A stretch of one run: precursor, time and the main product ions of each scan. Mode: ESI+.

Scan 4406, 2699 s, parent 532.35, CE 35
317.08:17
338.50:21
353.26:100
356.26:15
368.22:10
378.43:14
386.42:14
447.51:11
452.45:17
473.15:10
496.86:21
497.55:26
505.58:10
514.62:80

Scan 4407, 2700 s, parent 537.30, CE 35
185.08:28
187.22:2
203.06:100
204.05:2
259.16:95
278.93:4
279.91:2
319.30:1
357.40:3
375.31:77
429.37:6
481.39:5
509.48:4
519.30:10

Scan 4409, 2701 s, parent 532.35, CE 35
195.26:12
261.19:15
290.30:9
318.25:8
353.40:74
365.53:10
432.29:9
445.27:14
472.27:17
473.28:26
476.59:8
490.34:20
497.32:100
515.28:36

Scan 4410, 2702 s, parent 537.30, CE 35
185.14:21
201.24:2
203.13:100
241.16:1
259.12:62
260.00:2
357.15:4
375.31:62
376.19:3
429.30:16
479.44:1
481.39:10
509.38:1
519.35:9

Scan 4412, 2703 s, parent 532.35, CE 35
242.76:6
260.94:9
262.19:5
318.30:6
335.29:12
353.33:65
413.43:12
427.52:6
460.40:5
473.28:8
490.56:5
497.28:100
505.24:7
514.82:18

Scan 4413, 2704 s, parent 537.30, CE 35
185.03:40
203.08:85
204.30:2
259.12:100
260.31:3
301.23:2
358.45:3
375.28:81
376.20:4
429.40:9
481.24:6
504.79:2
519.21:12
520.27:3

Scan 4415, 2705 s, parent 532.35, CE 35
243.07:7
262.23:4
318.25:11
335.37:12
353.24:81
381.31:4
426.49:4
473.52:6
479.54:5
487.23:4
497.20:100
505.32:4
514.26:8
514.95:11

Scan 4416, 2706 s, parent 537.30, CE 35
185.13:30
203.12:99
259.11:100
260.02:4
301.35:3
357.31:9
375.30:91
376.11:11
429.20:5
441.38:4
479.40:2
481.17:15
493.24:2
519.35:13

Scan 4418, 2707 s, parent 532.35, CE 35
177.35:4
227.31:5
243.38:4
261.15:13
318.14:4
335.31:10
350.25:6
351.45:7
353.28:70
447.11:7
490.40:12
497.23:100
504.23:6
515.13:8

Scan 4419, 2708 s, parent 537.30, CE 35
185.06:20
186.09:2
203.14:100
242.96:2
259.09:97
357.32:4
358.48:6
375.32:73
429.31:9
469.28:3
477.28:2
481.18:8
482.34:2
519.44:15

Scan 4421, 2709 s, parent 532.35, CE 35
261.56:23
262.30:16
293.07:15
335.17:18
353.21:100
384.78:16
464.91:18
471.15:16
472.22:22
473.15:28
488.41:30
497.24:76
505.34:25
515.51:16

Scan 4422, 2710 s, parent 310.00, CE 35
174.98:3
177.05:6
201.95:9
204.12:17
208.09:5
209.10:7
211.14:4
239.92:3
244.05:30
245.24:7
246.06:56
247.07:8
267.98:52
282.02:100

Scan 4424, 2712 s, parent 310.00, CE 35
177.00:5
201.97:9
204.04:21
208.11:5
209.10:7
210.13:3
211.10:3
239.99:3
244.08:31
245.08:7
246.09:60
247.07:8
267.92:55
282.02:100

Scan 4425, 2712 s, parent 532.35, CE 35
261.15:44
288.31:16
353.29:100
360.68:10
409.28:12
412.44:22
426.54:17
431.17:9
463.99:13
473.24:24
497.20:60
504.13:10
514.15:31
515.21:44

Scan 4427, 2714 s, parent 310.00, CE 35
174.98:3
177.06:6
201.98:10
203.99:20
208.07:5
209.11:7
210.13:3
211.06:3
244.06:29
245.18:7
246.07:58
247.14:9
267.91:57
281.98:100

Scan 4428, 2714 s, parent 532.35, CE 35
163.26:16
261.26:16
335.39:20
353.25:91
401.42:15
412.73:16
424.46:17
464.12:15
472.06:31
473.39:17
490.43:18
497.38:70
514.31:100
515.13:44

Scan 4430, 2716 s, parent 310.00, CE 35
174.99:3
177.07:6
201.99:9
204.06:17
208.07:5
209.09:6
211.16:3
224.95:2
244.06:26
245.19:7
246.06:56
247.07:9
267.92:56
281.98:100

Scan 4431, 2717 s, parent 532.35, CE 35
243.26:22
261.24:33
335.28:9
352.69:11
353.30:100
365.56:9
448.23:10
462.29:18
472.21:23
490.51:22
496.95:57
497.69:16
514.28:47
515.23:27

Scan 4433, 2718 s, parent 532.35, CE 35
243.26:5
261.36:14
335.37:13
352.76:25
353.36:100
365.26:5
401.36:5
412.34:5
473.35:6
486.20:6
487.85:5
497.22:29
501.27:6
514.85:47

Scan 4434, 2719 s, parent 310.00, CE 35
177.00:5
202.08:10
204.03:19
208.08:4
209.09:6
210.07:3
211.11:3
239.96:3
244.03:29
245.26:7
246.07:55
247.09:9
268.01:53
282.01:100

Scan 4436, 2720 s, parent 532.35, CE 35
243.33:13
261.21:23
317.04:7
335.35:12
349.51:8
353.37:100
360.74:8
414.48:7
416.15:7
473.21:14
479.47:9
490.46:10
497.21:34
514.84:54

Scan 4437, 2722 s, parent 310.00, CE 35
175.08:3
177.09:5
202.04:10
203.98:18
208.07:5
209.11:6
210.12:3
239.96:3
244.05:32
245.20:7
246.05:59
247.06:8
267.93:56
282.01:100

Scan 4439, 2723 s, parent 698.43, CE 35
357.22:88
365.19:18
501.19:27
518.90:30
537.38:100
612.77:22
629.60:14
639.58:35
663.15:40
666.83:21
671.40:13
677.84:25
680.72:48
681.47:86

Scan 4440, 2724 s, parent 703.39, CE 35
347.12:2
365.15:5
421.28:3
541.40:100
542.43:8

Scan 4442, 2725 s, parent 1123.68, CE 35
863.49:2
898.57:2
948.63:1
994.58:7
1037.60:4
1061.65:1
1065.62:100
1066.61:4
1095.61:3
1105.64:25

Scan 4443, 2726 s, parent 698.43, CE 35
339.33:31
347.46:11
357.12:49
358.28:11
501.16:24
518.79:35
537.44:46
630.91:10
639.45:19
651.74:13
663.41:31
680.16:28
681.29:100
684.39:10

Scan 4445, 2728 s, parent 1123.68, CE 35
863.44:3
898.56:2
948.54:2
994.56:7
1037.61:4
1061.77:2
1065.58:100
1066.53:4
1095.64:3
1105.63:24
1106.70:1

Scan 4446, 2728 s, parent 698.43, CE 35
339.30:19
357.14:44
403.65:11
475.43:17
501.33:63
518.67:36
537.56:38
557.37:11
626.32:11
639.42:65
651.90:10
663.15:43
679.83:15
681.17:100

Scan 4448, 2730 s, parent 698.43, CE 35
339.39:21
357.26:24
379.70:17
501.32:44
515.22:15
518.80:15
537.46:34
561.83:16
630.44:18
639.44:26
663.15:61
664.25:14
680.31:22
681.42:100

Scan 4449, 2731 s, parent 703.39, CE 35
347.21:2
365.22:5
421.17:3
541.37:100
542.44:10

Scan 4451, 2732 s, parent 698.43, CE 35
357.02:19
363.06:12
492.31:16
501.35:37
518.11:10
537.32:47
582.18:12
609.28:17
629.83:13
630.77:8
639.31:24
651.91:9
662.88:16
681.45:100

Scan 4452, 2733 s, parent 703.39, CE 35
347.14:2
365.15:5
421.20:3
541.36:100
542.46:9

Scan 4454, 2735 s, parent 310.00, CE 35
174.98:3
176.98:6
202.02:9
204.02:17
208.07:5
209.10:7
211.14:3
240.00:3
244.03:28
245.20:8
246.06:56
247.06:8
267.97:55
281.98:100

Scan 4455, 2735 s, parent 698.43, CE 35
357.12:17
417.35:16
501.30:33
506.23:16
515.51:19
537.42:41
584.95:28
586.66:46
609.09:29
610.56:24
625.30:19
639.42:38
680.43:55
681.41:100

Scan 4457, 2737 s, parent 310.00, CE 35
175.02:3
177.08:6
201.99:10
203.98:20
208.09:5
209.09:6
211.09:3
240.03:3
244.06:30
245.02:6
246.02:62
247.06:9
267.90:57
281.99:100

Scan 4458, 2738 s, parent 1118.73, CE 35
431.35:67
543.28:75
595.60:78
771.65:92
793.50:83
840.16:66
841.55:45
933.64:73
945.30:100
950.59:65
959.75:41
991.78:58
1074.75:76
1082.42:94

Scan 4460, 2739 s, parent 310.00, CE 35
177.09:6
201.99:9
203.97:21
208.14:6
209.08:6
210.17:3
211.10:3
240.03:3
244.04:32
245.18:7
246.09:57
247.07:9
268.00:54
282.00:100

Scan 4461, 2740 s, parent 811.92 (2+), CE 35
666.62:19
680.23:49
681.02:44
722.78:12
723.48:15
736.76:89
737.49:100
788.35:12
789.06:25
793.69:9
802.27:10
1164.54:9
1165.57:20
1166.55:14

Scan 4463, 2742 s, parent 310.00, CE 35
175.06:3
176.97:6
202.04:10
203.98:21
208.08:5
209.11:5
210.06:3
211.13:3
244.04:28
245.23:9
246.04:54
247.08:8
267.94:56
282.07:100

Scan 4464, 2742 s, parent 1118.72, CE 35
378.38:40
486.06:31
510.69:50
781.31:25
811.59:28
832.63:27
835.09:81
1006.18:23
1045.49:24
1072.75:38
1086.05:89
1091.76:18
1098.07:61
1102.24:100

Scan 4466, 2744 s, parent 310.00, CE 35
175.00:3
177.01:5
201.96:9
203.53:3
204.13:15
208.09:4
209.10:7
211.17:3
244.09:26
245.06:6
246.05:58
247.05:9
267.93:52
282.07:100

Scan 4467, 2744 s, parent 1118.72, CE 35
612.37:71
621.66:84
714.52:23
753.70:27
808.67:60
859.04:46
925.72:85
959.53:100
975.17:46
976.64:46
989.34:84
1017.97:44
1050.33:27
1100.95:53

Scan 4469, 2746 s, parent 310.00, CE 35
175.01:3
177.00:6
202.07:9
203.98:18
208.18:5
209.08:7
211.08:3
240.03:3
244.05:28
245.20:7
246.07:56
247.08:8
267.93:55
281.98:100

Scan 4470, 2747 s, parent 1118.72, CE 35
442.70:16
614.31:11
735.56:24
793.42:46
795.28:34
833.57:49
902.46:13
924.84:12
948.38:21
960.97:16
1060.73:52
1067.91:100
1076.91:25
1100.16:48

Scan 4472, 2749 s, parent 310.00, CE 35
175.07:3
177.00:5
202.08:10
203.97:18
208.06:5
209.08:7
210.14:3
211.09:3
244.04:30
245.24:8
246.06:55
247.08:9
268.01:54
281.99:100

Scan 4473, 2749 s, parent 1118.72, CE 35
489.95:23
540.28:20
779.60:8
832.59:9
836.43:26
909.47:8
964.75:11
970.65:15
974.87:11
982.11:15
1050.50:8
1058.44:24
1061.35:21
1100.67:100

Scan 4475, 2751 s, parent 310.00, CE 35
175.05:3
177.08:7
201.99:9
203.94:18
208.07:5
209.09:6
211.13:3
240.02:3
244.06:30
245.10:6
246.05:56
247.11:9
267.94:55
281.99:100

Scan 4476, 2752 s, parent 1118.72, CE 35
722.70:33
735.40:39
811.25:63
858.14:46
897.52:36
956.67:54
959.87:40
961.59:62
1051.06:49
1062.56:39
1077.49:43
1089.65:46
1094.81:56
1100.55:100

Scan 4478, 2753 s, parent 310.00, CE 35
176.99:6
202.01:10
203.95:16
208.12:5
209.13:5
210.08:3
211.06:3
240.06:3
244.05:29
245.09:6
246.06:56
247.15:8
267.93:53
282.00:100

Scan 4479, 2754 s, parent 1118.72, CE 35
396.63:55
637.90:52
695.55:38
791.63:28
832.30:63
840.43:48
875.86:34
960.76:21
1003.96:21
1050.22:43
1077.04:43
1086.26:84
1101.00:29
1102.05:100

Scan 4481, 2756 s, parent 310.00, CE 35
174.95:3
177.05:6
202.06:9
204.05:19
208.09:5
209.09:6
211.05:3
240.05:3
244.02:31
245.22:8
246.04:53
247.07:9
267.95:53
281.98:100

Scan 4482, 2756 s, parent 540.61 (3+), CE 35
327.17:27
404.80:17
440.25:12
472.66:17
481.03:15
482.99:12
490.16:10
491.23:29
509.79:33
522.32:13
523.22:25
525.72:10
736.38:100
872.54:11

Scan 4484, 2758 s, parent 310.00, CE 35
174.97:3
177.00:6
202.01:10
203.98:19
208.06:5
209.08:6
211.08:3
239.98:3
244.05:27
245.19:7
246.06:56
247.13:9
267.93:55
281.97:100

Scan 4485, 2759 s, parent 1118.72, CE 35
488.41:23
832.35:100
837.65:52
922.77:18
956.28:23
958.59:23
980.73:22
1033.45:66
1039.91:28
1074.39:42
1087.61:36
1097.91:19
1099.42:52
1100.53:75

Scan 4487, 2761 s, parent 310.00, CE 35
175.01:4
177.12:5
202.08:9
204.09:18
208.06:5
209.10:5
210.20:3
211.10:3
244.05:29
245.20:7
246.06:54
247.13:8
267.91:56
282.00:100

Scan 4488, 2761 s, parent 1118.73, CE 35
676.20:46
736.49:52
832.45:100
833.76:55
948.64:37
955.67:36
959.93:48
973.73:69
978.98:49
1049.86:35
1060.59:34
1074.84:43
1086.91:90
1100.41:43

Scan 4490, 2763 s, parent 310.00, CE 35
176.95:5
202.07:8
203.96:18
208.04:4
209.10:7
210.11:3
211.13:4
239.98:3
244.02:29
245.23:6
246.04:60
247.05:8
267.95:55
281.98:100

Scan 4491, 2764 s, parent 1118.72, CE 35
687.42:43
701.76:11
805.67:19
832.68:14
870.58:16
903.69:27
946.33:12
960.82:15
974.71:14
1005.72:22
1034.05:12
1049.60:19
1074.77:16
1086.32:100

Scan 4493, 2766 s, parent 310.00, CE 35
175.01:3
177.00:6
202.01:10
204.01:17
208.05:4
209.09:7
211.19:3
240.03:3
244.04:30
245.23:7
246.05:54
247.15:7
267.90:57
281.99:100

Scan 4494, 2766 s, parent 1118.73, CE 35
483.48:29
763.60:24
824.81:32
884.72:56
892.84:38
946.64:28
956.71:38
969.69:56
977.51:54
985.36:60
992.64:100
1000.41:39
1075.02:26
1076.10:76

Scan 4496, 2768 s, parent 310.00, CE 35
177.11:6
202.03:10
204.01:17
208.09:5
209.06:6
210.09:3
211.19:4
239.98:3
244.05:29
245.22:8
246.06:57
247.06:9
267.97:54
281.97:100

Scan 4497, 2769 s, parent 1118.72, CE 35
480.75:40
560.30:42
573.25:58
602.87:37
779.89:62
833.01:41
1008.40:40
1012.56:100
1013.53:43
1075.64:70
1080.48:67
1089.75:41
1090.47:40
1100.36:96

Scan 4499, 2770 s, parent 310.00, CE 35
175.07:4
177.12:6
202.06:10
204.04:21
208.08:5
209.12:5
210.08:4
240.03:4
244.06:30
245.23:6
246.06:60
247.07:9
267.93:55
282.05:100

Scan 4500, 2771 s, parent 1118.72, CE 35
482.26:55
669.56:46
804.65:66
883.59:39
884.56:37
902.52:33
907.60:51
914.00:96
991.83:60
1015.09:53
1025.78:100
1053.22:38
1072.06:47
1100.08:49

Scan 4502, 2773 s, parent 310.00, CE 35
175.00:3
176.99:6
201.98:9
204.07:19
208.08:6
209.10:6
211.17:3
239.88:3
244.05:29
245.19:9
246.07:56
247.08:8
267.89:56
281.98:100

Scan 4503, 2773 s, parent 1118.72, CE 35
369.38:26
566.15:17
666.11:16
743.09:29
793.47:47
832.29:100
863.22:28
928.63:27
1002.23:24
1028.81:46
1033.07:77
1050.07:22
1099.65:16
1100.64:19

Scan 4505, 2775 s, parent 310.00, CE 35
177.04:5
201.99:11
203.97:20
208.14:4
209.14:7
211.17:3
224.97:2
239.94:3
244.04:28
245.24:8
246.08:57
247.07:9
267.95:53
282.01:100

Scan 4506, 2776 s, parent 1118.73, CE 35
525.62:34
696.45:42
720.62:49
725.37:45
822.24:43
884.74:41
944.87:75
959.73:99
1036.66:56
1077.02:29
1082.56:64
1087.21:100
1099.90:62
1118.64:39

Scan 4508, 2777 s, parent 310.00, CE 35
175.10:3
177.07:6
201.99:10
203.96:18
208.11:6
209.12:6
211.05:3
240.05:3
244.05:28
245.19:7
246.07:56
247.16:10
267.97:54
282.00:100

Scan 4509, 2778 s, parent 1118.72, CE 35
568.63:34
699.56:41
726.27:21
762.50:18
793.30:25
832.50:100
838.74:34
884.48:28
924.52:71
961.17:23
988.28:20
1002.27:43
1004.41:52
1046.72:22

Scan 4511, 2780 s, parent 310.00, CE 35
175.06:4
177.09:5
202.07:10
203.96:19
208.09:5
209.11:6
210.10:3
211.13:3
244.07:29
245.20:6
246.08:56
247.08:8
267.92:55
282.01:100

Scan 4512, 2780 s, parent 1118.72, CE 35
529.07:25
610.31:22
680.08:14
914.31:33
927.51:26
960.90:18
974.70:18
982.14:23
1048.70:22
1058.66:21
1061.05:35
1087.65:39
1100.52:39
1110.46:100

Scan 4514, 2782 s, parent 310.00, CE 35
175.08:3
177.04:5
201.94:9
203.92:19
208.08:5
209.11:7
210.08:3
211.10:3
244.07:29
245.09:6
246.07:56
247.04:8
267.92:53
282.01:100

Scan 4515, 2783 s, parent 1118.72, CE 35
793.46:54
835.00:57
854.26:100
908.57:93
921.80:78
974.70:68
999.95:36
1049.53:67
1060.59:72
1064.63:45
1072.41:36
1086.58:73
1091.79:36
1099.75:50

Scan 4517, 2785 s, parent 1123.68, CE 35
863.45:3
898.54:2
948.60:2
994.59:8
1037.60:4
1061.70:1
1065.63:100
1066.62:3
1095.61:4
1105.64:25
1106.59:1

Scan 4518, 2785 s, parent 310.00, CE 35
174.98:3
177.02:5
202.09:9
204.00:19
208.10:4
209.08:6
210.05:3
239.93:3
244.03:28
245.21:9
246.07:55
247.06:8
267.91:56
281.97:100

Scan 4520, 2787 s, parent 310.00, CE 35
175.10:3
177.01:6
202.01:8
204.05:19
208.10:5
209.09:7
211.13:3
239.95:3
244.08:28
245.10:5
246.06:59
247.13:8
267.92:54
281.98:100

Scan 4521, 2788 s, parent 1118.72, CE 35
602.83:20
626.27:21
833.24:100
877.15:20
884.67:22
933.91:16
948.27:21
960.93:10
975.09:20
1002.80:16
1003.67:19
1050.11:17
1091.57:15
1100.31:15

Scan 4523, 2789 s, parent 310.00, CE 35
175.01:3
176.98:6
201.99:9
203.96:18
208.14:5
209.10:6
210.10:3
240.04:3
244.08:28
245.18:8
246.06:52
247.05:8
267.94:52
281.99:100

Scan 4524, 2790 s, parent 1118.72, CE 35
517.46:23
678.35:25
754.53:24
832.15:46
881.23:28
923.95:23
927.38:38
940.93:45
961.20:100
1002.14:39
1033.18:40
1050.19:65
1057.88:39
1100.78:26

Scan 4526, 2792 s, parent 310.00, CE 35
175.13:3
177.00:6
202.07:10
203.99:19
208.07:5
209.06:7
210.12:3
240.09:3
244.07:28
245.18:7
246.06:55
247.06:8
267.90:55
281.98:100

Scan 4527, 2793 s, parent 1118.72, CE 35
517.09:41
680.28:32
727.52:67
764.51:49
788.02:55
811.85:40
854.86:97
938.30:100
973.50:33
993.47:57
1003.73:35
1033.03:68
1059.32:82
1082.38:32

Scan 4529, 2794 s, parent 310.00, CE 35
175.09:3
177.07:6
202.05:10
204.03:20
208.09:5
209.09:6
211.05:3
239.97:3
244.07:29
245.09:7
246.06:61
247.12:9
267.91:57
282.03:100

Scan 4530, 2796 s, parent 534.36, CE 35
351.18:38
398.11:17
406.74:19
466.25:17
466.90:27
484.77:17
485.72:25
498.26:39
499.63:41
506.25:17
516.90:100
519.53:32
522.53:69
525.48:27

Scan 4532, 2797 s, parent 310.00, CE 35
175.06:3
177.08:6
202.02:10
203.97:19
208.07:7
209.08:5
210.13:3
240.03:3
244.06:31
245.21:6
246.06:59
247.07:7
267.93:54
282.01:100

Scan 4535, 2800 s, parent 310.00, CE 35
175.05:3
177.06:5
201.99:10
204.08:17
208.08:4
209.11:7
211.11:3
239.98:3
244.08:29
245.18:7
246.07:58
247.15:8
267.90:54
282.05:100

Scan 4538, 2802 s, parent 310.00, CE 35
174.96:3
177.02:6
202.01:9
204.04:18
208.06:5
209.10:6
210.14:3
211.11:3
244.06:29
245.21:8
246.07:54
247.07:9
267.96:53
282.00:100

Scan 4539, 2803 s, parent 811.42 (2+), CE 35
666.19:16
680.15:51
680.99:11
722.77:13
736.69:100
737.47:26
788.23:20
789.03:9
793.23:7
794.06:6
1065.51:6
1164.52:14
1165.58:14
1222.55:8

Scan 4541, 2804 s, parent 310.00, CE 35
174.98:4
176.99:5
202.05:8
204.01:19
208.10:5
209.09:6
210.14:3
211.16:3
244.06:26
245.21:6
246.05:55
247.12:8
267.93:52
282.01:100

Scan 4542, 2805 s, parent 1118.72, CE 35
480.18:57
802.49:72
835.05:23
903.33:25
924.83:55
959.69:100
973.87:44
974.54:24
988.41:41
1003.38:27
1009.12:23
1033.29:61
1060.53:27
1080.37:26

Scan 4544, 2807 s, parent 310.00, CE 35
174.99:3
177.09:5
202.02:9
203.96:19
208.09:5
209.12:7
211.15:3
240.00:3
244.05:30
245.19:10
246.06:55
247.06:8
267.94:53
281.98:100

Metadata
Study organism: Hevea brasiliensis
Acquired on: LTQ-FT (Thermo Fisher Scientific)
This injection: isolate: KDRI2022_MSR1_SSP002; tissue: leaf; organism: Hevea brasiliensis
Data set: Hevea brasiliensis leaf metabolite analysis
